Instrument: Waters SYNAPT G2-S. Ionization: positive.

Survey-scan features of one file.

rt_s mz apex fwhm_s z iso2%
1357 503.313 6.4e2 6 - -
1357 688.509 4.4e2 2 - -
1357 875.081 8.0e2 8 - -
1357 503.415 6.8e2 14 - -
1357 855.105 4.9e2 10 2 -
1358 860.111 4.6e2 7 - -
1359 858.114 2.7e3 10 - -
1359 859.105 4.4e2 4 - -
1359 836.133 4.0e4 10 1 12
1359 874.080 2.5e3 9 1 -
1359 290.884 4.5e2 4 - -
1363 540.439 4.8e2 1 1 -
1363 859.116 7.6e2 9 - -
1363 866.177 4.5e2 10 1 -
1364 852.123 4.7e2 6 - -
1364 492.273 4.4e2 2 - -
1365 876.107 5.1e2 2 - -
1365 810.112 6.8e2 7 - -
1366 861.144 4.5e2 1 - -
1366 852.130 5.9e2 3 - -
1368 361.360 4.8e2 2 - -
1368 810.117 8.0e2 9 - -
1368 512.406 5.8e2 4 - -
1369 834.157 5.7e2 1 - -
1369 858.108 5.8e2 1 - -
1369 877.095 7.1e2 4 1 23
1369 861.121 5.4e2 2 - -
1369 857.127 5.3e2 3 - -
1370 438.550 6.2e2 2 - -
1370 600.458 5.5e2 11 - -
1371 644.481 5.0e2 9 - -
1371 857.118 7.5e2 7 - -
1371 868.122 6.4e2 5 - -
1371 331.208 5.2e2 5 - -
1371 838.149 5.2e4 13 1 -
1371 860.130 3.3e3 15 1 -
1371 876.095 2.8e3 14 - -
1371 841.152 9.6e2 11 - -
1373 877.097 1.0e3 5 - -
1373 868.109 5.1e2 3 - -
1373 840.151 5.0e3 11 - -
1373 825.138 5.8e2 2 - -
1373 857.618 4.8e2 4 - -
1376 824.134 1.5e3 6 - -
1376 898.076 4.9e2 11 - -
1376 857.126 4.6e2 6 2 -
1377 503.313 8.4e2 19 1 23
1377 438.552 7.0e2 5 2 -
1377 556.430 6.5e2 7 1 -
1377 337.277 4.7e2 1 - -
1377 866.180 6.6e2 6 - -
1377 446.260 6.3e2 8 - -
1377 850.156 5.1e2 2 - -
1378 513.230 6.8e2 7 - -
1378 600.454 6.1e2 2 1 -
1379 825.135 4.7e2 6 - -
1379 852.127 5.2e2 8 1 -
1379 155.045 4.6e2 6 - -
1380 98.983 4.9e2 7 - -
1380 858.122 4.6e2 4 - -
1380 824.133 1.4e3 8 - -
1380 861.140 6.1e2 2 - -
1380 228.265 5.1e2 8 - -
1380 211.106 5.0e2 5 - -
1382 851.146 1.3e3 2 - -
1382 866.186 5.7e2 1 - -
1383 876.197 5.2e2 3 1 -
1383 512.406 5.2e2 6 - -
1383 332.325 3.1e3 26 - -
1383 852.142 9.5e2 5 - -
1384 331.207 5.6e2 3 - -
1385 873.139 6.6e2 1 - -
1385 290.884 5.8e2 4 3 -
1386 447.245 8.8e2 3 - -
1386 837.137 8.8e2 8 - -
1387 888.096 1.6e3 10 - -
1388 333.329 8.9e2 19 - -
1388 876.098 7.8e2 6 - -
1388 889.107 4.9e2 4 - -
1388 850.149 3.4e4 11 - -
1388 866.184 5.7e2 4 - -
1388 59.060 5.6e2 4 - -
1388 889.097 6.5e2 8 - -
1388 444.549 4.7e2 4 2 -
1390 824.133 9.5e2 8 - -
1390 158.010 9.9e2 17 - -
1391 851.152 9.4e3 11 - -
1391 447.249 6.2e2 2 - -
1392 854.152 6.1e2 6 - -
1393 872.130 3.2e3 8 - -
1393 860.131 7.0e2 5 - -
1393 491.264 5.8e2 1 - -
1396 888.084 5.4e2 2 - -
1396 866.180 4.9e2 4 - -
1396 888.142 6.0e2 3 - -
1397 503.415 7.6e2 6 - -
1397 890.110 1.2e3 9 1 34
1398 840.157 5.5e2 2 - -
1399 305.299 4.9e2 3 - -
1400 855.166 6.0e2 12 - -
1400 768.110 5.4e2 2 - -
1400 852.164 3.1e4 13 1 -
1400 304.295 2.0e3 24 - -
1402 854.166 2.9e3 11 - -
1402 886.148 1.9e4 14 1 -
1402 908.129 1.2e3 13 - -
1402 873.135 4.3e3 14 1 9
1402 890.098 4.5e2 1 - -
1406 888.149 2.4e3 13 - -
1406 910.081 7.0e2 10 - -
1406 836.125 4.9e2 4 - -
1406 872.132 1.4e4 15 - -
1406 894.113 1.1e3 10 - -
1406 329.245 9.5e2 4 - -
1407 909.130 5.0e2 9 - -
1408 333.330 5.0e2 7 - -
1408 503.313 7.3e2 4 - -
1408 768.108 5.1e2 8 - -
1409 924.091 7.6e2 3 - -
1410 170.126 9.5e2 5 - -
1410 446.260 6.8e2 2 - -
1410 895.112 4.7e2 2 - -
1411 824.134 6.8e2 11 - -
1411 320.234 5.0e2 2 - -
1411 853.167 2.7e3 5 - -
1411 290.884 4.8e2 2 - -
1411 908.141 5.5e2 4 - -
1412 360.356 1.3e3 37 - -
1413 888.157 8.3e2 8 - -
1413 875.148 5.4e2 5 - -
1413 924.095 4.7e2 4 1 -
1414 361.360 4.9e2 8 - -
1414 840.145 4.6e2 5 - -
1414 874.153 5.6e2 3 - -
1414 279.274 1.0e3 9 - -
1415 337.352 1.2e3 15 - -
1415 331.210 5.3e2 4 - -
1416 839.154 8.1e2 9 - -
1416 491.270 6.2e2 4 - -
1416 851.162 6.0e2 2 - -
1416 890.110 5.7e2 4 1 -
1418 866.178 4.4e2 7 - -
1420 290.886 4.8e2 6 - -
1421 887.158 9.0e2 2 - -
1421 874.129 6.9e2 3 1 -
1422 896.213 1.6e3 10 - -
1422 503.313 8.6e2 8 - -
1422 873.127 5.8e2 2 - -
1422 491.266 5.1e2 2 - -
1422 932.162 5.4e2 4 1 -
1422 917.191 4.4e2 3 1 -
1422 894.210 1.3e4 28 - -
1422 768.102 5.1e2 1 - -
1423 256.296 4.9e2 5 - -
1424 895.213 4.2e3 26 - -
1426 888.149 5.1e2 3 - -
1427 873.139 7.1e2 1 - -
1427 320.234 4.5e2 1 - -
1428 361.359 4.6e2 2 - -
1428 897.216 5.0e2 2 - -
1428 932.157 6.5e2 2 1 -
1429 848.170 4.5e2 5 - -
1429 290.885 4.9e2 6 - -
1429 620.425 5.8e2 5 - -
1430 836.140 5.2e2 4 - -
1431 329.242 4.8e2 2 - -
1433 399.243 2.3e3 7 - -
1433 457.296 1.0e3 5 - -
1433 421.226 8.6e2 6 - -
1433 874.141 6.8e2 2 - -
1433 329.245 5.9e2 7 - -
1433 488.346 5.0e2 4 - -
1433 887.148 9.4e2 3 - -
1433 576.398 7.3e2 3 1 -
1433 873.142 6.7e2 4 - -
1433 299.156 6.0e2 5 - -
1433 400.246 5.8e2 6 - -
1433 363.304 5.8e2 6 - -
1434 916.192 1.2e3 19 - -
1434 491.265 5.2e2 1 - -
1434 897.219 4.9e2 1 - -
1434 887.158 7.6e2 1 - -
1435 851.152 5.6e2 7 - -
1435 532.375 5.5e2 7 - -
1437 896.224 6.1e2 3 - -
1438 325.351 4.6e2 9 - -
1438 256.960 8.6e2 12 - -
1438 853.164 6.7e2 10 - -
1439 503.418 4.7e2 3 1 -
1439 320.234 4.7e2 2 - -
1439 305.887 4.6e2 5 3 -
1439 286.334 6.0e2 11 - -
1440 333.329 4.7e2 3 - -
1440 158.010 9.3e2 33 - -
1441 867.174 4.4e2 2 - -
1441 331.208 4.4e2 3 - -
1441 355.239 8.1e2 5 1 -
1441 887.150 5.3e2 11 - -
1441 325.352 5.9e2 2 - -
1441 299.336 5.3e2 7 - -
1442 59.060 5.9e2 6 - -
1443 446.261 4.8e2 4 - -
1444 285.330 4.6e3 32 - -
1444 896.220 6.3e2 1 - -
1444 836.137 6.1e2 1 - -
1444 853.175 4.9e2 4 - -
1448 284.326 2.2e4 40 - -
1449 824.135 4.8e2 3 - -
1449 850.148 1.4e3 10 - -
1449 291.217 4.4e2 3 - -
1449 905.128 6.6e2 10 - -
1450 896.218 4.8e2 3 - -
1450 399.265 1.5e3 9 1 -
1450 377.282 6.4e2 4 - -
1451 446.259 5.1e2 7 - -
1452 869.184 8.6e2 6 - -
1452 377.285 5.8e2 2 - -
1452 866.179 3.3e4 12 1 -
1452 291.132 6.9e2 25 - -
1453 904.126 1.6e3 8 - -
1453 889.160 9.6e2 3 - -
1454 443.290 8.6e2 8 1 -
1454 170.127 6.9e2 4 - -
1454 333.328 5.0e2 6 - -
1454 888.160 2.6e3 11 - -
1454 438.335 5.9e2 5 - -
1455 868.181 3.1e3 12 1 -
1455 889.164 9.3e2 3 - -
1455 446.261 6.2e2 4 - -
1455 869.171 5.2e2 1 - -
1456 290.883 6.0e2 2 - -
1457 889.166 8.2e2 6 1 17
1457 448.246 4.7e2 2 - -
1457 869.181 4.6e2 2 1 -
1457 836.132 6.0e2 4 - -
1457 314.875 5.3e2 5 - -
1457 886.137 5.3e2 2 - -
1457 910.142 5.0e2 5 - -
1457 887.150 4.8e2 11 - -
1457 491.269 7.2e2 8 - -
1458 291.218 4.9e2 5 - -
1458 872.131 9.5e2 5 - -
1458 503.415 6.5e2 11 - -
1458 768.106 5.9e2 2 - -
1458 936.549 5.4e2 7 - -
1459 320.234 6.1e2 2 - -
1459 869.186 4.6e2 4 - -
1459 447.244 8.4e2 11 - -
1459 850.149 9.8e2 4 - -
1459 111.090 8.4e2 20 - -
1459 331.208 5.1e2 1 - -
1459 872.141 6.1e2 1 - -
1462 872.133 5.5e2 1 - -
1462 360.356 7.5e2 7 - -
1462 868.194 6.1e2 1 - -
1462 892.524 4.5e2 5 - -
1464 892.529 4.6e2 1 1 -
1464 913.149 1.1e3 8 - -
1464 867.189 1.8e3 2 - -
1464 850.139 4.8e2 3 - -
1465 332.326 6.0e2 5 - -
1465 912.148 2.6e3 13 - -
1465 414.350 6.5e2 7 - -
1466 934.127 4.8e2 5 - -
1466 838.156 4.4e2 3 - -
1467 888.165 5.7e2 4 - -
1468 491.273 4.7e2 3 - -
1469 414.351 5.3e2 4 - -
1470 519.347 7.4e2 5 1 -
1470 913.159 5.3e2 1 - -
1471 838.147 6.0e2 1 - -
1471 867.187 6.6e2 5 - -
1472 886.141 4.7e2 2 - -
1472 446.260 4.9e2 2 - -
1473 894.212 6.2e2 3 - -
1475 491.271 4.5e2 3 1 -
1480 912.149 5.8e2 5 - -
1483 447.242 4.8e2 1 - -
1489 447.244 6.1e2 7 1 -
1490 291.132 4.8e2 7 1 -
